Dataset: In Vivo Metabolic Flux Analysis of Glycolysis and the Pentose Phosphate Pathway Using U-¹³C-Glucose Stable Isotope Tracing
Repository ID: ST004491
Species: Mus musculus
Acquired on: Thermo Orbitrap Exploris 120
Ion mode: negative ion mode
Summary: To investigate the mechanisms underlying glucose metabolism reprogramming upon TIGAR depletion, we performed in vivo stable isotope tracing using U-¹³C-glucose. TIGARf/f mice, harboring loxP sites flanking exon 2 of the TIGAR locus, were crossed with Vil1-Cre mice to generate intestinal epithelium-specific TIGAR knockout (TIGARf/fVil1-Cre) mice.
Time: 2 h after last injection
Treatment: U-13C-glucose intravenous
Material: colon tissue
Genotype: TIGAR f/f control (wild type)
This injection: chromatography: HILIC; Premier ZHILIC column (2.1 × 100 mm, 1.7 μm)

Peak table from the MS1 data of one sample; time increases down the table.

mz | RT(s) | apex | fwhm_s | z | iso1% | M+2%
168.9894 | 3 | 1.2e6 | 5 | - | - | -
160.9354 | 3 | 5.6e5 | 4 | - | - | -
161.9136 | 3 | 5.3e5 | 6 | - | - | -
117.9287 | 4 | 1.8e6 | 10 | - | - | -
135.8948 | 6 | 3.6e5 | 6 | - | - | -
157.1234 | 6 | 2.9e5 | 6 | - | - | -
73.0295 | 6 | 4.5e5 | 2 | - | - | -
141.0169 | 6 | 3.2e5 | 9 | - | - | -
168.9894 | 7 | 1.2e6 | 9 | - | - | -
160.9355 | 8 | 6.2e5 | 5 | - | - | -
201.0255 | 8 | 4.6e5 | 4 | - | - | -
73.0295 | 8 | 4.2e5 | 2 | 1 | 8 | -
160.9360 | 9 | 5.1e5 | 1 | - | - | -
99.9257 | 9 | 3.3e5 | 5 | - | - | -
199.8510 | 9 | 5.9e5 | 10 | - | - | -
161.9136 | 10 | 4.7e5 | 5 | - | - | -
234.8199 | 11 | 9.4e5 | 10 | - | - | -
114.9493 | 11 | 3.2e5 | 3 | - | - | -
135.8948 | 13 | 3.2e5 | 9 | - | - | -
99.9257 | 14 | 3.2e5 | 2 | - | - | -
114.9493 | 14 | 3.0e5 | 6 | - | - | -
168.9893 | 14 | 1.2e6 | 1 | - | - | -
161.9136 | 15 | 4.3e5 | 1 | - | - | -
89.0244 | 15 | 3.3e5 | 1 | - | - | -
168.9894 | 15 | 1.2e6 | 4 | - | - | -
161.9136 | 16 | 4.4e5 | 2 | - | - | -
73.0295 | 16 | 4.5e5 | 8 | - | - | -
141.0169 | 16 | 3.1e5 | 3 | - | - | -
154.9474 | 17 | 2.7e5 | 6 | - | - | -
201.0255 | 17 | 4.9e5 | 9 | - | - | -
191.9838 | 17 | 2.8e5 | 2 | - | - | -
161.9136 | 19 | 5.8e5 | 6 | - | - | -
194.9058 | 20 | 1.4e6 | 3 | - | - | -
160.9355 | 20 | 8.1e5 | 4 | - | - | -
159.9392 | 20 | 4.5e5 | 5 | - | - | -
191.9838 | 20 | 3.6e5 | 4 | - | - | -
655.4215 | 20 | 1.1e6 | 2 | 1 | 41 | 12
915.5992 | 20 | 8.1e5 | 2 | 1 | 57 | 21
201.0255 | 20 | 5.9e5 | 5 | - | - | -
199.8510 | 20 | 5.1e5 | 2 | - | - | -
118.9269 | 20 | 5.0e5 | 9 | - | - | -
703.5522 | 20 | 3.9e5 | 1 | 1 | 46 | -
773.5878 | 20 | 3.5e5 | 1 | 1 | 61 | -
407.2955 | 20 | 1.2e6 | 2 | 1 | 32 | -
661.4391 | 20 | 9.8e5 | 2 | 1 | 48 | -
659.1659 | 20 | 6.9e5 | 1 | 1 | 26 | -
585.3289 | 20 | 6.0e5 | 1 | 1 | 33 | -
409.3110 | 20 | 5.1e5 | 1 | - | - | -
160.9361 | 20 | 5.1e5 | 1 | - | - | -
675.5204 | 20 | 4.8e5 | 1 | 1 | 43 | -
723.1783 | 20 | 4.6e5 | 2 | - | - | -
787.1910 | 20 | 2.9e5 | 2 | - | - | -
194.9058 | 21 | 1.9e6 | 1 | - | - | -
443.2474 | 21 | 1.7e6 | 2 | 1 | 25 | 10
214.8593 | 21 | 1.0e6 | 19 | - | - | -
407.2476 | 21 | 8.1e5 | 2 | - | - | -
595.1535 | 21 | 7.0e5 | 2 | 1 | 26 | -
285.2224 | 21 | 5.9e5 | 2 | - | - | -
165.0408 | 21 | 5.4e5 | 2 | - | - | -
531.1410 | 21 | 4.4e5 | 2 | - | - | -
441.3221 | 21 | 3.6e5 | 1 | - | - | -
534.2626 | 21 | 3.6e5 | 2 | - | - | -
293.1754 | 21 | 3.5e5 | 1 | - | - | -
280.0476 | 21 | 3.3e5 | 2 | - | - | -
457.2504 | 21 | 2.7e5 | 1 | - | - | -
149.0095 | 21 | 2.6e5 | 2 | - | - | -
417.3222 | 21 | 2.5e5 | 2 | - | - | -
415.3065 | 21 | 1.9e6 | 2 | 1 | 27 | -
461.2908 | 21 | 1.6e6 | 2 | 1 | 27 | 97
413.2908 | 21 | 1.2e6 | 2 | 1 | 29 | -
848.5343 | 21 | 8.3e5 | 2 | - | - | -
463.3060 | 21 | 5.2e5 | 2 | 1 | 43 | -
577.1202 | 21 | 4.4e5 | 1 | - | - | -
391.2491 | 21 | 3.8e5 | 1 | - | - | -
723.4971 | 21 | 3.7e5 | 1 | 1 | 44 | -
281.1582 | 21 | 3.0e5 | 2 | - | - | -
388.1554 | 21 | 3.0e5 | 1 | - | - | -
571.2132 | 21 | 2.8e5 | 1 | - | - | -
565.2295 | 21 | 2.8e5 | 1 | - | - | -
219.1755 | 21 | 2.6e5 | 2 | - | - | -
117.9287 | 21 | 2.2e6 | 10 | - | - | -
277.1661 | 21 | 1.7e6 | 2 | - | - | -
917.4273 | 21 | 1.7e6 | 1 | 1 | 54 | -
919.4429 | 21 | 1.1e6 | 1 | 1 | 59 | -
477.1949 | 21 | 1.0e6 | 2 | 1 | 26 | -
941.4273 | 21 | 1.0e6 | 1 | 1 | 74 | -
434.2659 | 21 | 9.9e5 | 2 | 1 | 24 | -
943.4428 | 21 | 9.5e5 | 1 | 1 | 71 | -
893.4278 | 21 | 7.8e5 | 1 | 1 | 42 | -
198.0309 | 21 | 7.1e5 | 1 | - | - | -
349.0227 | 21 | 6.7e5 | 1 | - | - | -
723.5932 | 21 | 6.4e5 | 2 | 1 | 40 | -
91.0220 | 21 | 6.1e5 | 2 | - | - | -
159.9392 | 21 | 5.2e5 | 6 | - | - | -
413.1970 | 21 | 4.9e5 | 2 | - | - | -
321.0280 | 21 | 4.8e5 | 2 | - | - | -
141.0169 | 21 | 3.9e5 | 4 | - | - | -
479.2106 | 21 | 3.9e5 | 1 | - | - | -
178.8441 | 21 | 2.5e5 | 1 | - | - | -
233.1547 | 21 | 1.4e6 | 2 | - | - | -
301.1661 | 21 | 1.4e6 | 2 | - | - | -
114.9341 | 21 | 1.2e6 | 2 | - | - | -
250.1448 | 21 | 9.7e5 | 2 | - | - | -
365.3424 | 21 | 9.2e5 | 2 | - | - | -
706.5164 | 21 | 3.9e5 | 1 | - | - | -
895.4420 | 21 | 3.6e5 | 1 | 1 | 70 | -
459.2309 | 21 | 3.1e5 | 1 | - | - | -
515.3379 | 21 | 2.8e5 | 1 | - | - | -
337.3112 | 22 | 2.0e6 | 2 | 1 | 29 | -
869.5334 | 22 | 1.6e6 | 2 | 1 | 48 | 25
337.2055 | 22 | 1.1e6 | 3 | - | - | -
656.5009 | 22 | 1.1e6 | 1 | - | - | -
180.0315 | 22 | 1.0e6 | 2 | - | - | -
659.5251 | 22 | 7.5e5 | 1 | - | - | -
680.5010 | 22 | 7.1e5 | 1 | 1 | 63 | -
381.2314 | 22 | 5.9e5 | 3 | - | - | -
297.0471 | 22 | 5.2e5 | 2 | - | - | -
387.2518 | 22 | 5.2e5 | 6 | - | - | -
791.4868 | 22 | 4.6e5 | 2 | - | - | -
157.1234 | 22 | 3.7e5 | 12 | - | - | -
136.8917 | 22 | 2.3e6 | 3 | - | - | -
335.2955 | 22 | 2.1e6 | 2 | 1 | 34 | -
239.0597 | 22 | 1.3e6 | 2 | - | - | -
361.3111 | 22 | 1.1e6 | 2 | - | - | -
297.2800 | 22 | 9.4e5 | 3 | - | - | -
363.3268 | 22 | 8.5e5 | 2 | - | - | -
223.1339 | 22 | 7.0e5 | 2 | - | - | -
824.5816 | 22 | 6.4e5 | 5 | - | - | -
211.1340 | 22 | 5.6e5 | 1 | - | - | -
517.3535 | 22 | 3.6e5 | 1 | - | - | -
793.5028 | 22 | 2.1e6 | 2 | 1 | 47 | -
769.5024 | 22 | 1.6e6 | 2 | 1 | 61 | -
795.5185 | 22 | 1.4e6 | 3 | 1 | 51 | -
224.0279 | 22 | 8.7e5 | 1 | - | - | -
695.4524 | 22 | 7.6e5 | 1 | - | - | -
847.4431 | 22 | 6.7e5 | 2 | - | - | -
432.1922 | 22 | 6.7e5 | 3 | - | - | -
225.0252 | 22 | 4.9e5 | 1 | - | - | -
868.6072 | 23 | 2.3e6 | 5 | 1 | 64 | -
771.5173 | 23 | 1.0e6 | 2 | - | - | -
773.5320 | 23 | 8.2e5 | 4 | - | - | -
341.2700 | 23 | 6.3e5 | 2 | - | - | -
73.0295 | 23 | 6.3e5 | 20 | - | - | -
815.4870 | 23 | 6.2e5 | 2 | - | - | -
631.4723 | 23 | 4.8e5 | 1 | - | - | -
309.1740 | 23 | 1.6e6 | 2 | - | - | -
267.1138 | 23 | 1.3e6 | 2 | - | - | -
155.0269 | 23 | 1.3e6 | 1 | - | - | -
75.8085 | 23 | 8.2e5 | 1 | - | - | -
114.9493 | 23 | 7.9e5 | 5 | - | - | -
745.5023 | 23 | 6.4e5 | 2 | - | - | -
751.5304 | 23 | 5.2e5 | 2 | - | - | -
531.3327 | 23 | 4.4e5 | 2 | - | - | -
405.1740 | 23 | 1.8e6 | 2 | - | - | -
866.5914 | 23 | 1.7e6 | 7 | 1 | 61 | -
431.1892 | 23 | 1.2e6 | 2 | - | - | -
191.1805 | 23 | 1.1e6 | 3 | - | - | -
286.2619 | 23 | 9.1e5 | 2 | - | - | -
70.3124 | 23 | 9.0e5 | 3 | - | - | -
319.2644 | 23 | 8.7e5 | 4 | - | - | -
353.2002 | 23 | 8.0e5 | 3 | - | - | -
76.3124 | 23 | 7.1e5 | 2 | - | - | -
606.7640 | 23 | 6.2e5 | 4 | - | - | -
81.8086 | 23 | 5.5e5 | 1 | - | - | -
403.1581 | 23 | 2.1e6 | 3 | 1 | 22 | -
293.2485 | 23 | 1.9e6 | 2 | - | - | -
381.1738 | 23 | 1.7e6 | 3 | - | - | -
229.1961 | 23 | 1.5e6 | 2 | - | - | -
815.5634 | 23 | 7.9e5 | 5 | - | - | -
203.0740 | 23 | 7.8e5 | 4 | - | - | -
373.0452 | 23 | 6.8e5 | 2 | - | - | -
848.4502 | 23 | 5.5e5 | 3 | - | - | -
750.5289 | 23 | 4.7e5 | 3 | - | - | -
184.9843 | 24 | 2.3e6 | 1 | - | - | -
864.5757 | 24 | 1.9e6 | 4 | 1 | 56 | -
249.1497 | 24 | 1.6e6 | 2 | - | - | -
379.1581 | 24 | 1.3e6 | 2 | - | - | -
342.2471 | 24 | 1.2e6 | 3 | - | - | -
291.2329 | 24 | 1.2e6 | 3 | - | - | -
844.6056 | 24 | 9.9e5 | 6 | - | - | -
838.5601 | 24 | 9.9e5 | 8 | 1 | 62 | -
819.5939 | 24 | 8.5e5 | 3 | - | - | -
429.1736 | 24 | 7.7e5 | 3 | - | - | -
135.8948 | 24 | 6.4e5 | 4 | - | - | -
385.2360 | 24 | 5.2e5 | 5 | - | - | -
762.5287 | 24 | 4.4e5 | 4 | - | - | -
746.5127 | 24 | 2.4e6 | 2 | - | - | -
766.5385 | 24 | 1.2e6 | 3 | - | - | -
764.5233 | 24 | 9.4e5 | 3 | - | - | -
205.1962 | 24 | 7.6e5 | 3 | - | - | -
285.2496 | 24 | 6.6e5 | 3 | - | - | -
300.2624 | 24 | 6.3e5 | 4 | - | - | -
370.2784 | 24 | 5.8e5 | 2 | - | - | -
788.5226 | 24 | 5.2e5 | 2 | - | - | -
390.2682 | 24 | 1.4e6 | 3 | - | - | -
749.5309 | 24 | 1.4e6 | 2 | - | - | -
814.5602 | 24 | 1.3e6 | 6 | - | - | -
772.5273 | 24 | 8.5e5 | 4 | - | - | -
736.4919 | 24 | 4.7e5 | 3 | - | - | -
299.2017 | 24 | 1.7e6 | 3 | - | - | -
